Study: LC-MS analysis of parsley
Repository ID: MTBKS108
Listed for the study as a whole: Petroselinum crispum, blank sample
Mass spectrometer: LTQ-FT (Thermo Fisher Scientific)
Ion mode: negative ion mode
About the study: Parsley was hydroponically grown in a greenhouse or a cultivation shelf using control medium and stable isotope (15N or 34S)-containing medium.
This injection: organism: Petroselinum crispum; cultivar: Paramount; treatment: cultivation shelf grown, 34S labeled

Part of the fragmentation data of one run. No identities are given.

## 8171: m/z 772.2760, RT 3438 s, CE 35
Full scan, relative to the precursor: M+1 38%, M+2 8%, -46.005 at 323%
m/z,I %
755.3373,100
754.3786,17
741.3032,44
740.5862,12
737.4028,70
736.5456,16
729.2969,36
725.4336,10
723.1884,9
713.3176,28
711.3528,8
673.4583,14
655.3164,49
597.2686,37
596.4586,15
587.3650,19
546.1614,13
545.3478,9
438.3498,9
309.0621,11
308.0851,25
254.0815,11

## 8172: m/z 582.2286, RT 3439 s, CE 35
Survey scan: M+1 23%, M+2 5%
m/z,I %
564.3216,23
520.3085,14
495.3950,3
438.2798,16
430.2388,100
420.0912,4
412.1548,16
404.3175,5
376.2392,5
368.2572,7
356.1370,5
309.2233,6
308.1891,6
286.1502,42
272.1756,10
254.1357,3

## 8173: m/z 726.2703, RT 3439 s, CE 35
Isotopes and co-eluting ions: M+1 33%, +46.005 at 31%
m/z,I %
710.3052,9
709.4592,8
684.2192,6
683.4589,7
628.3484,8
627.3995,21
626.7000,8
610.3079,69
609.3823,100
608.4572,19
592.4403,6
584.2538,5
566.3508,14
565.2389,15
529.4790,5
318.2355,12
317.2444,10
310.1829,4
309.0698,16
308.0858,45
272.1664,4
254.1296,4

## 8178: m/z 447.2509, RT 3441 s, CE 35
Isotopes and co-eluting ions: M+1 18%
m/z,I %
279.2715,100

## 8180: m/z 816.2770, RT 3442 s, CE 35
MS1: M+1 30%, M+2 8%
m/z,I %
798.4166,100
797.3293,8
780.2297,4
754.3480,3
542.1320,18
540.3564,4
506.2934,24
488.1620,7
470.2491,6
377.0655,8

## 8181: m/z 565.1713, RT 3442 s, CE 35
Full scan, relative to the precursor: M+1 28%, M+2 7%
m/z,I %
548.2881,17
547.2939,15
536.2559,100
535.3506,77
522.2341,43
505.4468,11
494.1969,51
387.2716,31
386.2507,37
385.2139,49
379.3899,14
374.3688,35
373.3942,17
370.1873,23
369.2086,18
325.0786,13
324.1880,26
316.2673,30
315.2235,33
314.1136,17
283.1568,22
270.7397,20

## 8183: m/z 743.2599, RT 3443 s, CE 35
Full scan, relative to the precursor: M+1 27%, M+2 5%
m/z,I %
725.3049,100
707.3754,30
699.4630,26
665.4468,4
614.2460,4
595.9703,4
567.4538,5
566.3300,3
547.3463,5
545.0757,5
527.2823,12
485.2254,4
449.2522,18
431.2350,5
415.8959,5
413.3026,4
405.2640,5
402.9946,5
369.3049,4
329.2236,4
293.3080,4
233.0673,5

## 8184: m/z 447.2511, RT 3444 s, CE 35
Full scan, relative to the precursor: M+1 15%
m/z,I %
279.2684,100

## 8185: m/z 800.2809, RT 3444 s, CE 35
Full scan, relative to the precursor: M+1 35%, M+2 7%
m/z,I %
783.4575,81
782.4401,77
771.2527,14
765.4430,30
764.2441,19
671.4903,16
575.2105,8
543.3796,13
542.1754,69
524.4026,11
507.2098,43
506.2388,100
489.1326,20
488.1599,72
471.1789,11
462.3580,9
445.1410,14
444.1606,18
426.3499,10
419.1577,16
377.2662,10
323.2018,9

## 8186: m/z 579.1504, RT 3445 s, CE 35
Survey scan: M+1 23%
m/z,I %
561.2852,17
560.2531,7
549.3472,16
536.1234,7
535.0938,18
533.3089,11
517.4272,5
507.2327,100
505.3857,42
500.3696,3
499.3848,5
491.3802,3
456.1776,3
387.1309,76
385.2198,42
369.2794,4
355.2943,6
315.2226,20
283.2552,6
279.2994,4
244.9988,4
193.0738,7

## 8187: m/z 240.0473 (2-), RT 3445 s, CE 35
m/z,I %
161.9932,100
161.0054,5
98.9136,7

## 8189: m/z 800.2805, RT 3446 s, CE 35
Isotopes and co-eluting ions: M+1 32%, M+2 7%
m/z,I %
783.4268,49
782.3149,67
765.3459,7
764.3157,16
672.3386,6
671.2570,10
543.1810,16
542.1877,55
524.1963,8
507.2690,24
506.2227,100
489.1792,13
488.2078,51
470.2081,12
452.2044,8
444.2097,15
426.2811,6
419.3015,13
383.2350,6
377.1301,10
323.1046,5
254.0809,7

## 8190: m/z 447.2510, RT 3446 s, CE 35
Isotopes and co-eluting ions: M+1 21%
m/z,I %
279.2496,100

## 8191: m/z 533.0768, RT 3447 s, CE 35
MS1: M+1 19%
m/z,I %
489.1267,100
447.2073,51
329.1223,3
285.1087,5

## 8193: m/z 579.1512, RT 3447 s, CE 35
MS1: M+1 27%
m/z,I %
561.2929,11
560.1736,5
549.2449,10
535.2500,7
533.4163,21
507.2492,100
505.3051,25
489.0790,3
433.2523,7
387.2632,80
385.2618,13
369.6613,4
315.1505,6
312.9491,3
192.9139,6

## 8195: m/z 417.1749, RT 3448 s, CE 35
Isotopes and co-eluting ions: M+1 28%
m/z,I %
399.0306,16
373.1069,10
371.2858,6
311.1541,26
293.2177,23
279.3125,4
277.2427,3
271.1641,5
261.3232,21
257.0745,12
253.1125,13
221.1939,13
219.1857,17
217.1817,24
148.9785,8
138.8822,100
137.9603,16

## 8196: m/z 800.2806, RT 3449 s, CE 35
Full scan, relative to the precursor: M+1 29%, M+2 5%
m/z,I %
783.2805,28
782.3035,65
765.3931,6
764.3236,11
746.2244,10
671.2891,10
635.2770,6
543.2682,12
542.2012,51
524.2494,9
507.3315,19
506.2191,100
489.2880,11
488.2151,51
470.2125,13
462.2148,7
452.3092,7
444.2410,13
426.2923,7
419.2286,13
377.2176,9
254.0748,7

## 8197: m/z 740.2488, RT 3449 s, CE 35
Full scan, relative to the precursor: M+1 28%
m/z,I %
723.2766,100
722.2380,9
711.3366,12
705.5118,11
697.2173,86
695.4780,10
693.2546,18
687.1535,10
680.8705,26
679.3278,36
663.5692,11
661.4414,10
655.2767,8
653.5458,10
651.4162,10
641.3800,9
565.3329,44
545.3897,15
405.2822,33
327.1447,11
309.1678,18
308.1115,18

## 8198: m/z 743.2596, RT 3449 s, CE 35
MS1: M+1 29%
m/z,I %
725.3242,100
707.3246,49
699.4441,19
698.4594,15
681.3550,12
614.4106,13
567.4211,12
547.2778,14
545.3314,6
527.3684,15
449.3518,11
431.1588,11
416.2681,8
413.3177,7
405.3281,13
403.1627,12
369.1917,9
351.1603,9
329.1954,7
319.9691,7
232.9678,6
222.0329,7

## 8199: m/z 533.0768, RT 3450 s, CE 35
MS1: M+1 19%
m/z,I %
515.3326,6
489.1692,100
447.1953,56
329.1328,3
285.1132,8

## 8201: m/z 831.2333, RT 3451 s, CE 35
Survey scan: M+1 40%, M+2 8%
m/z,I %
813.3341,9
812.5179,10
799.3558,9
798.4056,13
787.3040,100
786.6170,14
701.4402,3
506.1830,12
488.2471,4
487.1595,4
377.2414,4

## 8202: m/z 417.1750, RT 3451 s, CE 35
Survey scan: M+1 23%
m/z,I %
399.1197,21
373.3310,4
371.1836,5
353.2056,4
311.2628,5
293.2700,22
271.0149,8
261.1578,9
257.2166,9
253.0884,9
235.2674,4
221.1630,11
219.1476,13
217.1956,10
169.1205,5
138.9145,100
137.9408,16

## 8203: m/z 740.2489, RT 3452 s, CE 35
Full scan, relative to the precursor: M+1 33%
m/z,I %
723.3623,100
711.2493,8
705.3434,25
697.3073,56
696.6929,5
693.3514,8
681.1938,5
679.2764,14
661.5039,11
612.3328,5
605.2444,7
583.1417,6
581.3476,9
565.2747,20
564.4595,9
563.2054,5
468.1884,14
450.0446,7
369.2386,5
309.1340,13
308.0288,33
272.0690,9

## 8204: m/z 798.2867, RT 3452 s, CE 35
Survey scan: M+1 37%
m/z,I %
780.3317,99
764.4467,12
762.2281,12
754.3530,24
744.1558,14
669.2912,13
633.3694,10
540.2731,47
506.3057,100
504.2441,72
488.2479,47
486.2965,56
470.3289,21
452.2646,19
444.2882,19
426.4092,12
419.2802,9
417.2293,9
408.3024,14
383.3346,9
377.3059,14
254.1999,10

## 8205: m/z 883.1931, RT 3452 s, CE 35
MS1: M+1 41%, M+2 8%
m/z,I %
865.3979,100
864.1145,39
853.6005,16
844.9992,19
839.9441,10
838.9468,72
827.5826,7
807.3223,14
758.5131,13
741.3471,11
725.2571,9
704.0769,20
690.4628,9
675.2897,28
657.4201,27
624.2419,7
609.3906,20
585.3238,14
493.3416,11
431.1827,15
380.3550,9
313.2274,8

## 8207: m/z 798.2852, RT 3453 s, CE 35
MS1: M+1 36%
m/z,I %
780.3627,59
779.7261,10
762.3754,13
754.3930,15
669.2172,18
540.3328,38
522.1061,9
506.1515,100
504.3565,87
503.7468,10
488.2800,44
486.1595,46
470.1990,18
452.1356,19
444.1819,10
442.2371,13
419.3008,15
417.1627,11
390.3145,8
377.1549,9
341.0556,8
254.1640,13

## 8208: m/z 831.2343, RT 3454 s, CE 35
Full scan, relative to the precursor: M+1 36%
m/z,I %
813.2755,6
812.4236,13
799.4824,11
798.3758,29
787.3929,100
701.2125,4
507.2335,6
506.2186,8

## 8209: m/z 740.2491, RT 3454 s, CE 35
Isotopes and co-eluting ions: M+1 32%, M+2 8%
m/z,I %
723.3727,100
722.5709,23
711.2349,26
705.4180,25
697.3317,56
693.2707,18
681.2853,12
679.2511,20
661.2291,10
597.4704,8
581.2164,10
579.2678,7
569.3006,7
565.2579,50
564.2882,20
521.3647,14
467.3549,7
417.1896,8
413.2546,8
309.0716,22
308.1537,20
272.2402,11

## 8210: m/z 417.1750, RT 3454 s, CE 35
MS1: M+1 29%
m/z,I %
399.1922,10
381.3998,3
373.1554,5
372.3842,4
371.1524,11
353.3279,4
311.2282,7
293.1531,19
277.0930,3
271.1415,7
261.2466,13
257.2590,9
253.0811,12
221.2102,11
219.1878,23
217.1670,10
139.0005,100

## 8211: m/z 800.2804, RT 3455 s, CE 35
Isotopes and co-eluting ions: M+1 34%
m/z,I %
784.4024,83
783.1962,20
766.3705,31
748.3632,18
673.3572,14
544.3017,15
543.2720,31
542.3483,20
508.2880,93
507.2278,100
506.2377,73
490.2922,41
489.2228,58
488.1566,32
472.1736,12
471.3019,16
470.3870,10
446.2880,11
420.2075,12
419.4061,11
383.0682,13
377.1636,10

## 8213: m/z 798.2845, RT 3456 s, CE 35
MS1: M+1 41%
m/z,I %
780.2893,75
764.2836,8
762.3386,11
754.3750,10
744.3083,8
669.2875,12
540.3554,45
522.2193,8
506.2626,98
504.2305,100
488.2814,48
486.2554,41
470.1633,19
462.3927,8
452.2831,20
444.2392,12
442.1931,12
419.2439,13
417.2825,11
408.2661,10
377.1752,10
254.1600,13

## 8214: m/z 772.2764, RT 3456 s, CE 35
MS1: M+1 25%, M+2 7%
m/z,I %
754.2333,68
740.0512,7
736.3957,100
735.7545,5
724.2849,14
712.1507,12
710.2651,7
694.3300,3
692.2474,5
672.2832,15
670.2222,3
654.2985,8
596.2792,88
564.2141,10
545.3087,5
437.4152,5
308.2723,3
272.0638,4
269.2991,4

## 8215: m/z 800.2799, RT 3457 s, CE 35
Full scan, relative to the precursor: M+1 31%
m/z,I %
784.3057,28
783.3179,45
766.3896,9
765.3118,17
748.2986,10
543.1882,22
542.2309,21
508.3638,31
507.2535,100
506.1979,66
490.1788,14
489.1791,40
488.1845,32
471.2721,10
470.2086,9
453.2583,9
452.2422,8
445.3658,14
444.2583,10
420.2264,8
419.2954,9
377.1154,8

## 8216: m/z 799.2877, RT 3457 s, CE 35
m/z,I %
781.2835,21
780.2897,59
764.3151,10
762.3909,11
754.3282,9
669.2252,13
540.1810,46
522.1616,10
507.1473,12
506.2319,100
505.3352,20
504.1852,92
488.2123,50
486.2142,47
470.2754,16
452.2897,18
444.3125,12
442.1727,11
419.2084,9
417.2556,11
377.2631,12
254.0000,11

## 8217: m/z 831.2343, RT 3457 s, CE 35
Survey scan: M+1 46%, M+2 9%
m/z,I %
813.8607,6
813.1470,12
812.1499,12
799.3057,26
798.3376,45
787.3426,100
781.2363,9
780.5173,4
755.4229,4
714.1384,4
670.3455,3
563.2751,3
550.5058,5
506.2715,9

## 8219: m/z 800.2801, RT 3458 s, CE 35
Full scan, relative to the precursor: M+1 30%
m/z,I %
784.3747,80
783.2238,25
766.4837,24
748.5032,16
673.4551,9
637.4101,14
544.2679,18
543.1701,24
542.1927,20
508.3174,89
507.2507,100
506.2310,82
490.2954,47
489.2938,56
488.2241,30
471.3409,9
470.1884,11
453.1959,11
445.2674,13
444.1734,12
420.2234,18
419.1716,15

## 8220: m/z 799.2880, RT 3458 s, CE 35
m/z,I %
781.3689,19
780.2827,66
764.3421,8
762.3260,14
669.3201,10
540.1918,40
522.1913,8
507.3190,14
506.2380,100
505.3778,21
504.2394,93
488.2756,43
487.4276,10
486.2313,46
470.1978,14
452.1869,15
444.2637,9
442.2679,8
419.2529,10
417.1547,14
375.2652,9
254.1665,10

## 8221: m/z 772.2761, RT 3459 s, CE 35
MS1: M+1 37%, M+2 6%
m/z,I %
754.1571,65
742.1450,4
740.2166,8
736.2928,65
735.6177,9
728.2601,5
724.3297,10
712.2627,9
710.4371,9
692.2897,4
672.4199,8
670.3401,3
654.3005,7
642.3139,4
596.1968,100
564.3659,9
545.1797,8
499.3835,4
323.2262,4
308.1793,6
272.0773,4
269.0872,4

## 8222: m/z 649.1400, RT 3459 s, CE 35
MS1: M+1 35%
m/z,I %
634.4586,3
631.2858,19
630.1633,5
626.8904,4
605.8892,6
605.2286,37
519.3674,6
457.3115,11
454.8678,3
376.3317,7
375.2583,21
341.2958,4
310.1258,4
308.0674,3
273.1104,19
272.0779,100
255.0684,4
254.2529,14

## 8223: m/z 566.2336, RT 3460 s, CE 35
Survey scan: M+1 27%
m/z,I %
548.3111,23
530.3093,16
522.3705,16
521.6341,4
504.3572,4
486.3391,24
479.0472,6
468.2843,6
464.0850,7
437.1017,6
422.3746,4
399.0014,6
366.1688,5
333.8305,5
322.2355,4
308.1777,22
293.2358,25
290.0506,6
272.1614,100
254.1044,45
210.0210,5
179.0446,16

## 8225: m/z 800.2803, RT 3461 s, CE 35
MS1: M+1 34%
m/z,I %
782.3944,27
781.7787,6
764.3024,11
756.1486,4
746.4341,7
671.2800,5
635.3524,5
542.2098,20
506.1696,100
488.2200,44
470.2734,13
462.1935,6
452.1943,8
444.2460,9
426.2706,7
419.1763,14
408.1332,3
383.1758,6
380.1854,4
377.2879,7
346.1815,3
254.1254,5

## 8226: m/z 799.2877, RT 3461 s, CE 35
m/z,I %
781.3509,21
780.2990,51
764.3895,12
762.3735,12
669.4200,10
541.3021,10
540.2210,41
522.1992,13
507.2651,17
506.2399,97
505.4974,31
504.2506,100
488.2501,46
487.3440,11
486.2175,54
470.2463,17
452.0995,12
444.2597,11
442.2830,10
419.2630,11
383.2077,10
254.1577,14

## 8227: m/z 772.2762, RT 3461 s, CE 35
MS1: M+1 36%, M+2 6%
m/z,I %
754.1723,63
742.2747,4
740.2668,5
736.3680,64
728.3502,6
727.6508,4
724.3300,19
712.1870,9
710.0869,9
692.4395,3
672.2691,8
654.3690,7
596.2018,100
564.2273,11
545.3389,5
308.1556,7
269.0558,3

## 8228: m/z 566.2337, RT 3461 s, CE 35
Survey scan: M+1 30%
m/z,I %
548.3768,25
547.5665,3
530.3001,10
522.2798,14
520.3985,4
512.2086,7
486.2941,20
470.0836,4
468.5121,5
443.1602,4
437.1943,3
422.1222,3
389.1707,4
366.1506,6
334.0715,3
314.3261,4
308.1342,29
293.2932,33
272.1011,100
254.0613,42
210.2078,11
179.0815,18

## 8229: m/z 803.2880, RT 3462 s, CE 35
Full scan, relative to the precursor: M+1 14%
m/z,I %
785.3784,47
784.1872,62
766.4333,21
749.3098,9
637.7007,11
544.2752,20
543.3636,32
542.3342,19
509.2144,39
508.2000,100
507.1927,83
506.2029,40
491.2383,14
490.1830,41
489.2448,48
488.1188,17
472.3962,10
471.2999,10
454.2138,12
446.3152,10
421.2004,17
420.2869,10

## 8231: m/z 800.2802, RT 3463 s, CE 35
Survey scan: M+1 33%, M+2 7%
m/z,I %
782.4464,28
781.7588,5
764.4484,9
746.4449,6
671.3016,5
542.1924,23
524.2217,5
506.2171,100
505.5793,7
488.2034,49
470.1952,16
462.2874,7
452.2381,7
444.2239,12
426.1824,5
419.2169,12
408.3091,6
390.2230,4
383.1595,4
377.2170,5
323.1044,3
254.1456,5

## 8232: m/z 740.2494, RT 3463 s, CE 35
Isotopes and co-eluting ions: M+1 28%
m/z,I %
722.2537,100
710.2919,23
704.3649,24
696.2224,40
692.3619,13
680.3195,4
678.2780,24
660.4030,13
636.2525,3
634.4023,5
622.2774,4
596.3655,9
582.0754,4
580.3679,4
566.2249,4
564.2221,94
520.1296,8
467.3615,4
431.1724,5
308.1473,30
306.2211,3
272.1556,9

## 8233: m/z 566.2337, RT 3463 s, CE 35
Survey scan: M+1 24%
m/z,I %
548.2911,20
547.4615,5
530.4487,12
522.3850,16
521.4875,5
512.4041,8
503.6017,5
486.2419,18
468.2563,5
437.1916,4
429.3327,5
411.2966,5
399.4095,4
348.3805,5
339.1921,4
308.1151,25
293.2021,26
272.1220,100
270.1684,4
254.0320,37
210.0516,11
179.1204,13

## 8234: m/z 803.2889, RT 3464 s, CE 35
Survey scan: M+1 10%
m/z,I %
785.3906,57
784.3275,47
767.4703,9
766.6269,17
759.3050,11
749.3569,12
748.3546,9
545.2624,13
544.2592,28
543.2116,19
542.5389,10
509.2524,44
508.1866,100
507.2590,75
506.2785,23
491.2190,15
490.1497,41
489.2019,37
488.2307,23
445.2895,12
421.2073,9
419.3650,18

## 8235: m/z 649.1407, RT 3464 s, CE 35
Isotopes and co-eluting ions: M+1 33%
m/z,I %
631.3562,28
630.4802,15
605.1090,71
603.2809,5
602.5319,5
589.1567,10
567.1184,7
519.2555,9
516.7233,5
501.3187,5
457.1116,14
409.1001,6
399.1353,9
376.3690,13
375.2808,24
346.9955,5
339.0496,6
308.2676,13
297.1071,4
273.1337,12
272.1833,100
254.0148,7

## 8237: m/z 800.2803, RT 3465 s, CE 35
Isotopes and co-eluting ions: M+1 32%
m/z,I %
782.2823,32
764.4016,6
746.3395,5
671.3762,4
635.3813,5
542.1501,23
524.1807,5
506.1611,100
488.1718,40
470.1348,9
462.2585,6
452.1577,7
444.2297,12
434.2726,3
426.2413,5
419.2718,11
408.3196,4
383.2545,6
380.3160,4
377.1168,9
341.1296,3
254.1918,7

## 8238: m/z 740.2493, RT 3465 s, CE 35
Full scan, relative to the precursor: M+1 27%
m/z,I %
722.2697,80
710.2649,16
704.4061,16
696.2112,32
692.2585,10
680.2579,3
678.3566,14
660.2769,7
652.6032,3
636.1943,4
596.3264,8
566.2625,6
564.3226,100
563.7042,8
520.2691,6
431.4069,6
308.1116,17
272.1923,8

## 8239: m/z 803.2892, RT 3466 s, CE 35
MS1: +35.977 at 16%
m/z,I %
785.4047,50
784.3542,60
767.2283,16
766.3103,32
748.4282,13
673.3986,11
544.2936,27
543.2953,22
542.2484,10
509.3143,26
508.2964,100
507.2208,94
506.2736,34
491.2826,24
490.1987,76
489.1917,35
488.2331,28
472.3675,11
471.3046,10
446.2831,13
421.1885,18
420.3304,16

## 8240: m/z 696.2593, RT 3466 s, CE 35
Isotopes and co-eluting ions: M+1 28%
m/z,I %
678.2990,57
677.6985,7
660.4047,20
652.1580,5
650.2883,4
648.3264,12
636.2310,27
634.1653,13
616.2831,12
598.3498,3
596.3814,100
594.1776,6
592.3073,3
580.4227,15
578.4054,22
566.4008,9
548.4936,3
520.2263,16
484.2859,5
416.2174,6

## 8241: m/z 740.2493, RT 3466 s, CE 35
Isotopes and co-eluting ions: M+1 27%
m/z,I %
724.2670,100
706.0937,22
698.1122,35
697.3781,4
696.3254,11
682.2702,6
680.2089,11
662.5038,18
624.3315,5
598.2652,6
588.8427,5
566.1876,63
565.3788,28
564.4387,20
542.5463,7
520.3887,4
494.1421,4
470.2866,4
309.2020,4
308.3063,13
293.2227,4
272.2088,4

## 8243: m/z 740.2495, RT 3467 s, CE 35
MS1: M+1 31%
m/z,I %
722.2185,54
710.2158,6
704.4155,13
696.2692,25
692.3249,6
680.1906,3
678.4432,10
660.2046,5
596.5046,5
564.1806,100
520.2620,7
308.1190,14
272.1966,5

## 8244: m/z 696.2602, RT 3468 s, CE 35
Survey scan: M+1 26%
m/z,I %
678.3947,72
677.7819,7
660.2413,24
652.2661,8
649.8301,6
648.3332,15
636.1017,21
634.3141,8
616.3697,12
596.4072,100
592.2141,8
580.4023,13
578.4064,25
566.4257,5
562.2912,3
560.3856,4
542.2560,3
520.1767,16
484.3090,6

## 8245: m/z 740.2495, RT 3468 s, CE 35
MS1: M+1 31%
m/z,I %
724.1093,99
706.3428,24
698.2656,41
696.5377,8
680.7588,7
680.1490,24
679.0518,7
662.5336,11
637.9244,9
606.2769,6
567.8923,7
566.2857,100
565.1976,29
564.3558,38
522.4034,12
521.2584,8
519.8958,7
490.6000,9
310.2188,9
308.1149,14
273.0302,7
254.0333,7

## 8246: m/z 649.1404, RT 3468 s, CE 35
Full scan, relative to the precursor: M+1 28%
m/z,I %
631.2839,7
619.1144,4
612.4736,5
607.2839,4
605.2881,100
602.7094,5
581.2183,3
553.3618,4
519.2693,5
517.5151,4
484.4102,5
457.2216,6
454.9525,3
376.4474,6
375.2371,8
273.1677,5
272.1087,38
254.0019,10
209.9933,4

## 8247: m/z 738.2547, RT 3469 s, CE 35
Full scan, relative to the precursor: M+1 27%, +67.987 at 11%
m/z,I %
720.4109,74
719.6411,21
708.4022,12
702.2836,26
700.1835,4
694.2690,37
676.3262,12
660.3418,4
658.4751,4
650.2919,5
634.5170,4
608.7864,7
602.2097,6
564.3983,5
562.1808,100
544.1441,8
540.4484,8
521.3405,5
517.9275,4
465.7578,7
388.3459,5
306.1271,28

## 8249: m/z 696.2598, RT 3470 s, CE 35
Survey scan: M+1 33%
m/z,I %
678.3088,94
660.4080,26
651.9662,5
648.4572,4
636.0636,29
634.1544,16
622.3146,7
616.4592,12
596.4033,100
594.4825,4
592.3481,5
590.1653,3
580.4172,14
578.3694,21
567.2859,4
566.4822,11
548.2317,4
542.2836,8
520.2103,43
512.2313,6
484.3764,5
454.3760,3

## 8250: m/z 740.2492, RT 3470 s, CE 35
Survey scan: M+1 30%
m/z,I %
724.3765,100
723.4963,29
706.3512,24
698.3727,57
680.2759,22
661.8071,9
642.1389,7
627.6230,12
618.3727,7
581.2562,10
580.6219,11
568.6453,8
566.2676,88
565.2655,45
564.1138,30
523.4706,7
433.5127,9
417.9871,11
389.3008,9
309.2623,14
308.1454,13
307.1937,8

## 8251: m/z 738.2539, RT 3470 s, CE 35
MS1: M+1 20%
m/z,I %
720.2159,100
716.3070,7
708.3375,4
702.1075,19
694.2285,39
692.1060,5
690.2637,8
676.3768,15
658.3429,6
656.1343,4
646.1340,4
620.0890,6
602.1982,4
588.3694,5
586.6469,5
562.3036,90
561.5922,10
542.2819,4
518.3579,6
465.2474,6
345.3312,8
305.7469,4
